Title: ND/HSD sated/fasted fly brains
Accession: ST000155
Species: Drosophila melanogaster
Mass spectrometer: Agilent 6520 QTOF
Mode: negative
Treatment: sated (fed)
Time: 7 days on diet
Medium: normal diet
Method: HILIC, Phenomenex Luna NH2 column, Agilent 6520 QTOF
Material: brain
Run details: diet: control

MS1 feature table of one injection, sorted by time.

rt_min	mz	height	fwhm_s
2.15	364.220	1.1e3	11
2.15	386.259	8.3e2	25
2.17	308.222	1.8e3	34
2.17	210.916	1.5e3	42
2.17	756.564	1.5e3	19
2.17	388.277	1.3e3	25
2.17	534.488	9.9e2	25
2.17	363.223	8.5e2	23
2.17	616.514	7.4e2	27
2.17	311.241	7.0e2	14
2.18	324.231	1.3e3	10
2.18	833.584	7.8e2	7
2.18	214.143	7.1e2	15
2.18	306.208	6.6e2	46
2.20	699.495	2.2e3	34
2.20	374.293	1.9e3	14
2.20	346.219	1.5e3	12
2.20	328.247	1.0e3	24
2.20	375.211	9.4e2	18
2.20	764.535	9.1e2	10
2.20	858.589	8.5e2	9
2.20	326.235	8.4e2	39
2.20	333.234	8.2e2	17
2.20	291.212	7.8e2	16
2.20	362.281	6.9e2	18
2.20	200.130	6.8e2	14
2.22	391.201	1.8e3	30
2.22	357.328	1.7e3	24
2.22	199.169	1.7e3	28
2.22	170.118	1.5e3	31
2.22	302.281	1.4e3	20
2.22	206.163	1.4e3	31
2.22	379.221	1.3e3	23
2.22	334.231	1.0e3	18
2.22	352.245	9.8e2	20
2.22	375.204	9.5e2	14
2.22	395.220	9.3e2	19
2.22	590.490	8.6e2	17
2.22	215.140	7.6e2	18
2.22	369.321	6.7e2	7
2.22	365.225	6.7e2	8
2.22	618.515	6.6e2	22
2.23	393.215	2.0e3	36
2.23	370.261	1.8e3	22
2.23	348.226	1.7e3	20
2.23	570.465	1.1e3	9
2.23	576.497	8.5e2	13
2.23	860.596	7.0e2	14
2.25	219.175	1.9e3	31
2.25	187.112	8.1e2	8
2.25	689.549	8.0e2	6
2.25	226.214	7.1e2	7
2.25	446.199	6.7e2	11
2.27	389.272	1.1e3	12
2.27	362.207	1.1e3	19
2.27	315.270	7.0e2	13
2.27	414.298	6.6e2	4
2.28	355.166	1.1e3	19
2.28	321.212	7.4e2	6
2.30	247.049	8.6e2	8
2.30	380.218	7.3e2	15
2.32	290.211	2.2e3	31
2.32	151.052	1.1e3	7
2.32	411.277	7.0e2	5
2.33	199.166	1.6e3	7
2.33	223.027	8.1e2	22
2.33	807.991	7.2e2	27
2.35	116.995	6.6e2	8
2.37	120.037	8.9e2	13
2.40	163.112	7.0e2	33
2.40	250.145	6.5e2	7
2.42	421.156	2.1e3	33
2.42	350.241	2.0e3	11
2.42	168.962	1.3e3	15
2.42	346.214	1.3e3	11
2.42	375.204	8.8e2	13
2.42	423.153	8.1e2	14
2.43	348.230	2.1e3	32
2.43	364.221	1.7e3	11
2.43	380.222	8.7e2	21
2.43	313.253	8.6e2	9
2.45	385.179	1.5e3	35
2.45	374.281	1.1e3	9
2.45	337.209	8.1e2	20
2.45	315.268	6.6e2	14
2.47	156.946	1.4e3	34
2.47	334.229	9.5e2	11
2.47	208.073	9.1e2	15
2.47	368.320	9.1e2	5
2.47	365.233	7.6e2	6
2.47	324.231	7.0e2	9
2.47	336.205	6.9e2	12
2.47	185.153	6.8e2	23
2.48	212.075	2.0e3	21
2.48	199.156	1.8e3	8
2.48	727.994	1.7e3	19
2.48	855.979	8.9e2	20
2.48	247.042	8.8e2	8
2.48	161.028	8.8e2	24
2.48	261.060	8.0e2	9
2.48	237.100	7.6e2	7
2.50	232.925	2.1e3	12
2.50	292.889	9.0e2	10
2.50	659.507	8.5e2	15
2.50	866.008	7.0e2	18
2.52	328.249	1.8e3	15
2.52	115.076	1.5e3	29
2.52	336.899	1.1e3	10
2.52	362.212	9.1e2	6
2.52	352.858	8.0e2	24
2.52	311.200	8.0e2	6
2.52	310.899	6.5e2	5
2.53	258.920	1.1e3	15
2.55	482.326	2.2e3	8
2.55	155.947	1.9e3	23
2.55	370.251	1.4e3	11
2.55	940.001	1.2e3	16
2.55	496.342	8.7e2	7
2.55	359.257	6.9e2	8
2.57	691.977	1.5e3	26
2.57	121.030	1.3e3	16
2.57	1042.035	1.3e3	18
2.57	129.091	1.2e3	42
2.57	211.134	1.0e3	12
2.57	1010.023	8.8e2	13
2.57	293.176	8.7e2	7
2.57	994.032	7.9e2	13
2.57	319.153	7.7e2	21
2.57	794.007	7.4e2	21
2.57	158.127	7.3e2	23
2.57	963.002	7.3e2	16
2.57	827.982	7.2e2	28
2.58	138.018	6.9e2	18
2.60	236.176	1.2e3	13
2.60	984.995	7.2e2	16
2.62	697.482	1.9e3	8
2.62	969.000	1.5e3	16
2.62	671.464	1.4e3	10
2.62	756.554	1.3e3	5
2.62	802.564	1.2e3	5
2.62	136.016	1.2e3	13
2.62	832.592	1.0e3	6
2.62	768.540	9.8e2	15
2.62	673.479	9.0e2	6
2.62	830.592	8.7e2	9
2.62	803.555	7.6e2	5
2.63	278.175	2.0e3	6
2.63	838.560	1.7e3	6
2.63	804.573	1.7e3	6
2.63	766.525	1.5e3	9
2.63	812.543	1.5e3	7
2.63	762.527	1.4e3	6
2.63	828.568	9.2e2	7
2.63	765.537	9.1e2	6
2.63	1031.978	9.0e2	24
2.63	767.521	7.5e2	16
2.63	362.285	7.2e2	16
2.65	102.055	8.3e2	6
2.65	92.027	7.7e2	9
2.65	695.456	7.2e2	12
2.67	230.093	1.8e3	12
2.68	584.355	2.2e3	7
2.68	616.324	1.9e3	6
2.68	506.323	1.5e3	6
2.68	479.295	1.1e3	6
2.68	194.082	1.0e3	8
2.68	492.308	1.0e3	6
2.68	852.545	9.8e2	11
2.68	518.327	8.9e2	4
2.68	461.268	8.5e2	6
2.68	437.268	8.0e2	10
2.68	429.202	7.9e2	5
2.68	550.317	7.6e2	5
2.68	460.254	7.0e2	5
2.70	478.293	2.1e3	6
2.70	614.314	2.1e3	7
2.70	480.307	1.9e3	7
2.70	590.309	1.9e3	6
2.70	504.308	1.7e3	6
2.70	455.221	8.1e2	7
2.70	133.051	7.7e2	8
2.70	459.254	7.2e2	7
2.70	280.414	6.7e2	9
2.71	364.212	1.4e3	6
2.71	268.203	9.6e2	5
2.71	431.216	9.0e2	6
2.73	388.256	1.4e3	6
2.73	600.517	1.2e3	6
2.73	627.554	8.1e2	9
2.73	158.126	6.7e2	11
2.75	336.900	9.9e2	4
2.75	349.068	8.5e2	5
2.75	333.132	6.8e2	9
2.76	193.063	1.1e3	6
2.76	212.075	8.5e2	19
2.76	784.502	7.4e2	5
2.78	176.928	1.0e3	8
2.78	254.904	7.4e2	44
2.80	695.311	1.8e3	6
2.80	812.531	8.2e2	8
